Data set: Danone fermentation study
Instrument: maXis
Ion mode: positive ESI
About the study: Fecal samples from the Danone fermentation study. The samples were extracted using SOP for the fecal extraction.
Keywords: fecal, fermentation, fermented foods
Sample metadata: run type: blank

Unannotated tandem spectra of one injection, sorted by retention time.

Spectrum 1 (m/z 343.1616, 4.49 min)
105.032	40
135.070	3
149.049	4
163.076	100
164.079	15
165.076	5
197.010	4
240.230	30
241.239	6
296.971	4

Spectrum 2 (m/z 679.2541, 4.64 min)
337.046	3
337.106	39
338.110	4
365.136	100
366.139	20
367.142	6

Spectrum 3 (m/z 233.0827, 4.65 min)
84.960	24
105.033	100
106.041	32
151.069	24
151.154	44
179.010	41
209.071	23
214.044	20
215.030	44
218.067	26

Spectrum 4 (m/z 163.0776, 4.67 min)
105.035	80
106.039	10
122.059	9
123.089	5
150.072	11
163.075	100

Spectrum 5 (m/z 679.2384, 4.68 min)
115.072	3
337.104	52
338.108	14
339.111	4
365.080	5
365.135	100
366.140	26
367.138	5
487.340	3
608.362	4

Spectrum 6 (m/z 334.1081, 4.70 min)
105.035	7
149.034	6
149.061	100
150.065	25
151.170	4
160.995	4
279.198	4
285.058	6
317.076	5
325.166	6

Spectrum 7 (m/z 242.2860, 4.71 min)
97.103	8
105.034	7
157.069	7
165.074	7
178.951	8
178.971	7
209.064	6
225.953	10
226.182	7
242.287	100

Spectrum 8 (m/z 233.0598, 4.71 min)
104.886	19
105.034	100
113.967	31
186.950	33
197.004	26
209.066	30
209.166	15
215.021	86
218.074	27

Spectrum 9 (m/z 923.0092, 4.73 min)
247.933	13
321.928	12
433.940	8
565.962	22
657.967	9
677.977	30
678.990	8
789.987	56
790.989	8
923.013	100

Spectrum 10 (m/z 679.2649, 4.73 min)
337.065	4
337.103	48
338.112	6
365.137	100
366.138	32
367.137	7

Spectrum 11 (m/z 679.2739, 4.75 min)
95.092	3
337.105	53
338.102	11
365.096	9
365.135	100
366.138	30

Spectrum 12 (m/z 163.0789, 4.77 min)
105.034	100
124.083	4
125.017	8

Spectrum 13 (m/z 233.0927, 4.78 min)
105.034	95
106.023	30
126.023	29
147.985	31
181.985	59
188.965	28
197.026	33
209.066	100
211.931	31
218.079	30

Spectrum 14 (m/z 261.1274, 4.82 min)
84.959	53
105.035	100
106.034	51
160.991	58
164.928	49
174.878	60
197.019	44
241.065	78

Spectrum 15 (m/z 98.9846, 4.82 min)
96.009	20
98.983	100

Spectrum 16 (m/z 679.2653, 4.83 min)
337.106	33
338.107	11
365.136	100
366.140	21
367.144	4
455.060	3

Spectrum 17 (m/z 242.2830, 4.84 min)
85.100	12
118.920	8
127.152	6
147.082	6
155.076	8
163.070	7
205.128	6
211.214	6
215.027	8
242.286	100

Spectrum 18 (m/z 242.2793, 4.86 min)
105.036	79
123.080	93
124.938	76
154.931	62
156.969	69
190.870	69
207.032	76
208.046	100
209.054	86

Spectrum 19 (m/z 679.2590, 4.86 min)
243.097	3
269.958	3
337.104	33
338.113	11
339.119	4
365.074	4
365.136	100
366.093	4
366.144	15
367.140	7

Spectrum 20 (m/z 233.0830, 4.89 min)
105.034	12
106.038	4
179.003	11
197.009	6
198.011	4
205.940	3
215.011	4
215.030	4
221.138	5
233.081	100

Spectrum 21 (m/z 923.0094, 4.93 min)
247.932	14
341.932	10
433.944	11
565.962	20
657.977	9
677.978	60
678.971	13
789.991	48
790.992	10
923.013	100

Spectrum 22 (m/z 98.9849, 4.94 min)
80.975	7
96.009	19
97.011	13
98.985	100

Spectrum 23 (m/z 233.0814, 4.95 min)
105.036	11
105.080	3
172.955	4
179.002	7
190.963	3
197.017	5
209.070	7
211.949	3
218.069	4
233.078	100

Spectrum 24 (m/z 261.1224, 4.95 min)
105.035	100
170.999	56
172.954	84
176.935	42
194.042	65
198.956	58
206.980	44
213.042	44
247.081	47
258.054	74

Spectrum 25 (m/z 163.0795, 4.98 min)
91.043	6
105.035	57
106.038	10
119.966	5
163.078	100

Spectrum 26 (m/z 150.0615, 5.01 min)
105.034	100
106.034	8
137.994	15
150.064	34

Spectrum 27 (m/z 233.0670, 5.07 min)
105.034	100
161.992	17
163.080	17
167.024	21
182.020	21
191.033	25
197.008	48
209.063	44
215.024	68
218.084	34

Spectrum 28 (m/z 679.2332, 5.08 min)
135.124	3
322.012	3
337.105	58
338.109	18
365.135	100
366.140	21
367.152	4
538.149	4

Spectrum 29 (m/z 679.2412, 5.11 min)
337.106	45
338.108	10
339.126	5
365.134	100
366.138	23

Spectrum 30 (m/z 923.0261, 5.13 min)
175.986	8
246.927	9
247.933	20
319.932	9
453.950	13
565.966	19
566.949	9
677.979	40
789.991	53
923.015	100

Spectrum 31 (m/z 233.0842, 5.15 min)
105.034	100
118.925	22
129.056	19
147.986	19
154.938	23
176.940	22
200.056	28
209.125	22
215.025	49
218.068	24

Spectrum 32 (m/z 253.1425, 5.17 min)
81.066	13
105.033	15
121.102	10
123.081	9
154.944	11
184.931	8
222.105	8
237.933	10
251.135	9
253.140	100

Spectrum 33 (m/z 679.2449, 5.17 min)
116.019	4
243.098	6
337.105	60
338.105	6
339.108	4
365.088	4
365.135	100
366.140	24
375.053	4
419.012	5

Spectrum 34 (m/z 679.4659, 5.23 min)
337.104	42
338.111	9
365.138	100
366.139	29
679.464	14

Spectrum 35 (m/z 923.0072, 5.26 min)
247.932	17
321.933	11
433.934	8
473.950	7
543.961	9
565.963	13
677.981	30
789.989	61
807.984	8
923.014	100

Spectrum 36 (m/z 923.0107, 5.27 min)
247.934	25
319.930	9
321.934	12
453.948	15
565.966	16
677.976	38
678.995	10
789.990	59
790.982	10
923.012	100

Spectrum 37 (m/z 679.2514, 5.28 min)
337.107	51
338.109	15
339.110	7
365.138	100
366.140	25
367.145	4

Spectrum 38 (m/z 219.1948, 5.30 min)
77.039	10
85.032	8
105.033	100
150.981	8
160.982	11
167.023	9
195.051	12
197.012	27
204.057	7
215.022	21

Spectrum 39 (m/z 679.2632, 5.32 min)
337.105	33
338.106	12
339.112	3
365.137	100
366.141	19
367.132	5

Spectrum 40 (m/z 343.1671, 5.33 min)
105.032	23
119.994	3
163.076	100
164.079	23
173.066	3
217.162	3
287.014	3

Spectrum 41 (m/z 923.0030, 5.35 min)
245.938	8
321.933	9
433.945	10
453.953	10
565.958	15
657.965	11
677.977	50
789.992	73
790.984	12
923.010	100

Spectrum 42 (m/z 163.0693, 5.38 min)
105.033	100
123.049	8

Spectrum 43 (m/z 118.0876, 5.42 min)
85.007	9
118.087	100

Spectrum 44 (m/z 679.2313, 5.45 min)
337.104	43
338.115	9
365.135	100
366.142	22
367.138	4

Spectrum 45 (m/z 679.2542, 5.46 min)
337.107	45
338.112	10
365.138	100
366.144	24
367.144	3
651.213	3

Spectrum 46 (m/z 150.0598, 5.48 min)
105.033	100
106.032	14
128.020	7
150.061	53

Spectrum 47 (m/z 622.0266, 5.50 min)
163.955	16
194.875	10
244.025	10
250.918	10
260.124	10
265.142	11
373.987	10
401.044	9
540.017	9
622.024	100

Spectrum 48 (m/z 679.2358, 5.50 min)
337.104	44
338.105	9
365.066	3
365.137	100
366.139	19

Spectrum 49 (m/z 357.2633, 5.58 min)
105.034	4
118.091	5
149.059	15
163.073	21
240.983	5
252.003	4
274.906	4
300.882	5
355.285	27
357.262	100

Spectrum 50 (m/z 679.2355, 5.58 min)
337.106	52
338.105	8
365.137	100
366.138	16

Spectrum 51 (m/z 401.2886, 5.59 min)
105.035	7
163.077	21
200.003	7
283.267	9
285.074	9
326.892	8
371.040	7
399.080	8
399.304	16
401.287	100

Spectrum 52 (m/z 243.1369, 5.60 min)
85.103	63
99.116	24
136.102	12
138.074	10
150.970	12
156.002	10
162.902	14
186.177	15
197.085	12
243.139	100

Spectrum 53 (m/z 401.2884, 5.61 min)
117.998	6
233.037	5
283.268	8
299.167	6
338.253	6
343.697	9
399.082	10
399.305	7
399.383	5
401.290	100

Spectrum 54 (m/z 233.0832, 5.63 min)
105.034	10
194.892	4
195.063	5
198.013	3
201.042	5
209.958	4
215.020	4
225.076	3
228.962	3
233.080	100

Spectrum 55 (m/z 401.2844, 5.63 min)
136.931	9
163.075	12
179.001	8
263.079	9
307.004	10
312.301	9
346.020	8
391.007	8
399.311	8
401.289	100

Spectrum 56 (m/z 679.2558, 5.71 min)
209.068	3
337.105	41
338.107	9
365.086	5
365.137	100
366.139	24
531.103	3

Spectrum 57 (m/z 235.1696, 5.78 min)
105.032	11
136.932	16
192.966	10
210.934	9
214.956	8
216.008	7
219.103	11
219.140	7
233.073	9
235.171	100

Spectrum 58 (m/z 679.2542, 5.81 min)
337.108	39
338.109	13
365.137	100
366.142	15

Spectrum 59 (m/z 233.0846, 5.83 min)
106.070	5
132.889	4
175.153	5
176.035	4
179.003	8
179.145	6
204.110	7
209.064	17
215.024	12
233.081	100

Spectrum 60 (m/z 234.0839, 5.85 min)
105.032	43
107.037	31
126.094	47
164.936	33
198.013	32
210.001	44
211.028	32
211.941	35
229.926	32
234.083	100

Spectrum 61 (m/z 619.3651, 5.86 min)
243.937	14
247.133	14
333.960	15
337.057	15
436.760	16
515.331	23
521.978	20
573.349	20
589.543	15
619.365	100

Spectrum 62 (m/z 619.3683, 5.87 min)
218.927	12
312.189	13
477.957	12
540.000	14
558.003	16
573.362	42
574.356	14
604.909	14
617.479	18
619.368	100

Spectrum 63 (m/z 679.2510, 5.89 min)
99.987	5
145.001	4
147.088	5
230.988	4
269.802	4
337.105	43
338.107	10
365.137	100
366.141	32
367.142	9

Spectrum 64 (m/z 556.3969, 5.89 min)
171.035	10
224.880	10
242.131	10
242.284	100
243.290	57
244.294	14
308.878	10
338.111	14
507.037	10
531.834	11

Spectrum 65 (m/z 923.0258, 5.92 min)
229.923	9
245.939	10
247.934	28
319.931	10
321.930	25
565.958	23
677.978	68
678.956	9
789.988	51
923.013	100

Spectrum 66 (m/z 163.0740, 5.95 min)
105.033	41
106.048	5
111.146	13
132.064	7
136.931	6
163.076	100

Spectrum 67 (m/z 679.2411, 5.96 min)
337.104	67
338.110	18
339.112	4
365.139	100
366.142	24
367.148	4
599.690	4

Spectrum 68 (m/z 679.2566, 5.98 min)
244.928	3
337.106	55
338.102	18
365.087	4
365.138	100
366.142	23
367.144	6
620.689	3

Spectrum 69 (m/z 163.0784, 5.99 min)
105.033	74
106.037	14
119.004	5
121.958	6
134.982	7
163.076	100

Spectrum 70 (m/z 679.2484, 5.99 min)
163.124	3
231.981	3
337.104	52
338.100	6
365.138	100
366.137	33
367.137	4
670.908	7

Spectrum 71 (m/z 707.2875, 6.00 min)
237.114	10
280.968	12
281.068	11
337.099	12
361.193	12
365.136	100
366.140	50
411.194	10
603.849	10
705.434	19

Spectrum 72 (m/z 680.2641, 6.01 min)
154.948	3
337.105	50
338.110	8
339.111	3
365.138	100
366.136	12
367.145	6

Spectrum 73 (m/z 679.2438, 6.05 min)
337.105	44
338.106	8
365.138	100
366.141	13
367.141	5

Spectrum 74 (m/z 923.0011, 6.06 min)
229.924	17
247.932	18
250.914	19
321.935	12
433.936	12
453.953	13
565.967	23
677.974	46
789.990	60
923.013	100

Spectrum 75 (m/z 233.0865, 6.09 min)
105.031	23
121.031	40
122.971	25
155.026	40
172.954	30
186.953	27
209.945	38
215.025	100
218.081	61

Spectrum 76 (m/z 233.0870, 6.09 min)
85.064	30
105.034	69
136.935	21
163.082	31
193.935	28
194.952	26
197.868	20
209.064	100
209.952	23
215.022	54

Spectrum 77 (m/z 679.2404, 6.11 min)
337.106	47
338.111	13
365.137	100
366.142	22
520.077	3

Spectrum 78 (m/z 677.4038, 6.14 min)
164.934	4
184.069	3
337.103	35
338.112	12
365.062	3
365.138	100
366.138	20
631.398	4

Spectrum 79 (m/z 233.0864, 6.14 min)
105.029	100
160.998	69
196.918	50
210.131	52
215.147	63
218.071	69

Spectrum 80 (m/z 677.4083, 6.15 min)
164.929	4
337.105	42
338.110	9
365.138	100
366.137	21
367.139	8
375.059	3
631.404	9
677.406	42

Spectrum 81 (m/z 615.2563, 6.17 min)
87.043	13
89.063	7
250.057	9
333.010	9
337.106	100
338.108	28
339.111	12
402.800	6
473.773	9
491.701	6

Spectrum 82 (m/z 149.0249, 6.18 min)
105.009	12
105.034	100
121.009	13
121.030	18
149.026	52

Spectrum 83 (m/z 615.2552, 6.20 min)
85.060	13
252.125	6
267.046	5
283.882	8
298.081	5
298.817	6
318.851	5
337.105	100
338.104	13
521.147	6

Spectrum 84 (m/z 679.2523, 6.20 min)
337.104	50
338.109	12
365.028	4
365.137	100
366.136	23
367.143	12
442.217	3
629.998	3
631.412	4
677.412	14

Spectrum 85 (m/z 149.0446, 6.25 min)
82.284	7
105.033	100
137.551	11

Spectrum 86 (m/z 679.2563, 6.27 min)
208.783	6
337.107	69
338.108	21
365.137	100
366.140	43
367.140	4
481.246	3
594.650	4
659.961	4
677.397	6

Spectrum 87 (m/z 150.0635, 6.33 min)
105.017	14
105.034	100
150.064	77

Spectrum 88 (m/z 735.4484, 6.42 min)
87.043	9
127.073	7
296.059	6
421.238	6
631.416	8
674.983	6
689.450	17
732.501	8
732.929	6
735.449	100

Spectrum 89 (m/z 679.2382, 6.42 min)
337.105	48
338.113	9
365.138	100
366.141	19

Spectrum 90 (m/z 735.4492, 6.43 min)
200.904	10
204.086	10
495.952	15
628.895	10
631.360	9
689.428	9
693.233	11
698.520	11
700.216	11
735.454	100

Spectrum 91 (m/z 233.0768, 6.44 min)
114.028	12
136.934	6
146.059	10
150.987	8
163.004	6
165.136	9
179.001	6
197.011	11
218.063	9
233.078	100

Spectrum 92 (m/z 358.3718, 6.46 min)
105.033	12
106.085	8
163.075	47
164.927	7
183.061	9
265.183	7
269.003	7
322.277	7
356.292	10
358.368	100

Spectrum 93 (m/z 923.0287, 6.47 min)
247.935	15
321.931	17
339.939	10
433.945	16
453.949	13
565.963	21
677.977	42
789.988	49
790.990	16
923.015	100

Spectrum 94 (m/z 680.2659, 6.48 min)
337.107	54
338.115	11
365.137	100
366.137	30
367.143	4
383.151	3

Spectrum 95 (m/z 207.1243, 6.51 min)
81.068	5
105.031	5
105.072	8
118.918	8
125.070	8
148.086	20
149.088	7
165.110	37
166.105	8
207.126	100

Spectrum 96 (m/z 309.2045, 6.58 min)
121.017	9
167.109	9
171.010	9
190.099	6
210.911	7
221.155	9
274.096	8
291.267	14
307.178	8
309.204	100

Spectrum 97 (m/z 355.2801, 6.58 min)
77.007	7
105.032	6
114.138	8
196.087	7
267.063	7
292.909	7
306.878	7
338.334	10
353.354	9
355.285	100

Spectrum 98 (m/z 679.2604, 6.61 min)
337.103	46
338.105	17
365.138	100
366.139	13
367.147	5
677.402	3

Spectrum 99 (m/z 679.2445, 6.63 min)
264.918	3
337.108	63
338.112	13
365.138	100
366.141	15
677.420	5

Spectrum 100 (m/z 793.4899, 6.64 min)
200.092	5
284.893	7
337.103	8
391.083	6
477.119	5
494.250	6
501.212	6
548.756	7
759.477	7
793.494	100

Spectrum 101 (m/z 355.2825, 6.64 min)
79.020	8
85.046	9
129.077	12
143.090	10
230.143	11
258.869	10
274.890	9
314.857	10
331.292	11
355.283	100

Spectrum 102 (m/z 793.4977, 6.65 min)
142.946	5
164.928	7
184.072	7
194.884	6
337.112	5
365.129	5
747.483	9
789.531	6
791.560	5
793.492	100

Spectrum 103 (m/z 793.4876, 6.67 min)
87.044	10
88.053	5
140.044	5
240.952	5
323.847	5
363.159	5
363.739	6
581.431	5
747.495	9
793.496	100

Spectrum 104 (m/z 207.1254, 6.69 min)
83.059	16
124.085	25
136.931	8
148.088	19
150.078	7
165.113	38
166.094	7
171.091	8
204.065	8
207.123	100

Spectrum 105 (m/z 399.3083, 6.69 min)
95.085	6
142.946	5
189.166	5
197.015	6
225.101	5
299.160	9
304.904	5
337.103	10
348.874	5
399.304	100

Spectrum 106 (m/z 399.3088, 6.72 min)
116.973	5
149.064	4
179.003	5
215.031	5
259.973	6
265.272	5
354.299	5
369.031	5
397.287	4
399.311	100

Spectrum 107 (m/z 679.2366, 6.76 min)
337.105	42
338.102	9
365.136	100
366.141	23
367.142	4
677.423	3

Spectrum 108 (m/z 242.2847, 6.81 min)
83.049	3
83.086	3
85.102	8
142.072	3
142.951	12
165.088	2
200.063	4
222.934	3
242.286	100

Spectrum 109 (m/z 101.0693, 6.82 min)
100.043	10
100.074	13
100.511	15
101.070	100

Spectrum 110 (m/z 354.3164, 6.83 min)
95.016	21
103.058	18
113.078	18
136.060	21
152.956	19
164.934	30
244.828	24
316.100	26
331.308	100
354.318	58

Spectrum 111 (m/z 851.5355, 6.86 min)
87.044	7
142.953	6
236.950	6
245.075	8
338.113	9
675.996	7
805.537	9
807.999	39
847.596	11
851.536	100

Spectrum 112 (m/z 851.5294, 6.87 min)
87.044	12
338.109	6
546.765	6
805.538	18
806.540	6
808.002	10
847.597	9
848.537	5
848.578	5
851.536	100

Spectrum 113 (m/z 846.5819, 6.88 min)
87.044	100
246.921	40
338.111	45
339.117	49
355.255	48
385.824	37
432.998	34
805.532	88
807.995	96
846.573	88

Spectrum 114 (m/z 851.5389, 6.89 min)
87.044	10
198.973	4
589.480	6
747.498	5
793.488	6
805.524	9
808.001	9
847.593	8
848.580	6
851.535	100

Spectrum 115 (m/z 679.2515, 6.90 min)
337.104	42
338.103	3
365.138	100
366.141	27
367.140	4
677.485	3

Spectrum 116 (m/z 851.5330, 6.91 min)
142.947	15
322.168	8
338.120	11
505.262	9
590.529	10
759.540	10
805.537	11
808.017	10
848.623	10
851.533	100

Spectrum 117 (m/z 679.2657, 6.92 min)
337.056	7
337.107	54
338.109	6
365.068	3
365.136	100
366.050	4
366.139	26
677.410	3

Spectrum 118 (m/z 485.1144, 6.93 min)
99.079	6
223.059	8
225.040	12
225.065	24
299.094	7
301.066	9
365.116	14
365.143	8
477.728	6
485.115	100
